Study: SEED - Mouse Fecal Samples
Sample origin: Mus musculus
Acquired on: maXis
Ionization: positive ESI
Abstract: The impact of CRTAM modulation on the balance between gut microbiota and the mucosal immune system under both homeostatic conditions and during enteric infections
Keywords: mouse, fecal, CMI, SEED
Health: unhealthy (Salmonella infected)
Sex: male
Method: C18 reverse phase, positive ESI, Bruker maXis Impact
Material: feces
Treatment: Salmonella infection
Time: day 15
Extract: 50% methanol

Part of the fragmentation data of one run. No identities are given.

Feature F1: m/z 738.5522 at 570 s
738.5524 / 999

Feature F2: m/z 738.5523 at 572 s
484.3311 / 7
738.5523 / 999

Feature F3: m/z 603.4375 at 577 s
80.9474 / 22
103.9836 / 30
174.0621 / 48
184.0755 / 26
184.8896 / 35
214.0959 / 26
227.1019 / 47
253.1169 / 51
267.1337 / 247
268.1396 / 68
281.1508 / 23
323.2108 / 26
324.2063 / 693
325.2101 / 252
326.2121 / 32
356.1974 / 35
543.3429 / 74
543.4780 / 28
601.3818 / 27
601.4789 / 51
603.4393 / 999

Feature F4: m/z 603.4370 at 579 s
104.1070 / 52
116.9933 / 60
184.0763 / 106
200.9483 / 74
267.1347 / 211
268.1349 / 57
324.2045 / 661
325.2095 / 144
469.3279 / 145
543.3575 / 113
601.4070 / 58
601.4770 / 270
603.4385 / 999

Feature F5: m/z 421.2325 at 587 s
90.9769 / 86
123.0414 / 49
146.9828 / 193
153.0546 / 999
154.0594 / 92
158.9648 / 73
184.8866 / 102
195.1001 / 44
203.0459 / 66
221.0550 / 115
223.1019 / 41
321.1442 / 107
419.2739 / 91
419.3528 / 56
421.2313 / 430

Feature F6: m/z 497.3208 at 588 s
90.9763 / 46
123.0404 / 41
158.9643 / 164
177.0867 / 33
184.8880 / 78
187.0370 / 35
197.0793 / 33
216.1407 / 52
226.9492 / 55
429.3318 / 999
430.3403 / 348
431.3347 / 31
494.5725 / 92
495.2503 / 30
495.5659 / 49

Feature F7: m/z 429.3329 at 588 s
90.9766 / 145
135.0807 / 26
149.0980 / 32
158.9642 / 64
165.0908 / 122
177.0932 / 56
184.8883 / 71
191.1091 / 24
226.9520 / 63
311.2966 / 42
427.3090 / 77
429.3331 / 999

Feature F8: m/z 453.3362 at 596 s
90.9764 / 77
123.0404 / 49
184.8896 / 154
187.0365 / 999
188.0416 / 235
205.0466 / 69
252.8824 / 47

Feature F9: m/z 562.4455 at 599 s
90.9764 / 69
135.0036 / 41
137.1331 / 39
158.9660 / 56
200.9498 / 53
216.9260 / 57
226.9522 / 200
267.2699 / 55
282.2817 / 118
299.3110 / 50
309.3293 / 38
310.3093 / 77
312.3304 / 86
429.3334 / 56
529.2548 / 39
559.3923 / 44
559.4622 / 72
559.5214 / 999
560.1378 / 43
560.5182 / 565
562.4443 / 419

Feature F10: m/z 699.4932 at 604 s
158.9648 / 50
195.1004 / 50
200.9519 / 98
216.9235 / 83
226.9518 / 370
287.1951 / 105
311.2954 / 157
368.7938 / 47
395.2538 / 60
427.2612 / 140
428.2637 / 44
457.2729 / 119
471.3446 / 44
576.5055 / 47
578.5022 / 106
579.5141 / 48
628.4445 / 109
629.4477 / 81
638.4941 / 62
669.4819 / 529
670.4820 / 347
671.4880 / 67
696.6451 / 53
697.3879 / 48
697.5607 / 78
699.4940 / 999

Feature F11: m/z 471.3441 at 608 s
64.9790 / 96
104.9927 / 886
121.0626 / 63
201.0737 / 49
411.3189 / 129
412.3237 / 90
469.2494 / 63
469.3226 / 49
471.3411 / 999

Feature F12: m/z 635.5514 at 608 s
90.9785 / 16
158.9652 / 51
226.9524 / 93
230.1553 / 15
264.2695 / 18
282.2841 / 19
283.2640 / 24
311.2993 / 47
471.3490 / 14
576.4976 / 17
578.5184 / 92
632.4869 / 19
633.3763 / 18
633.4533 / 31
635.5521 / 999
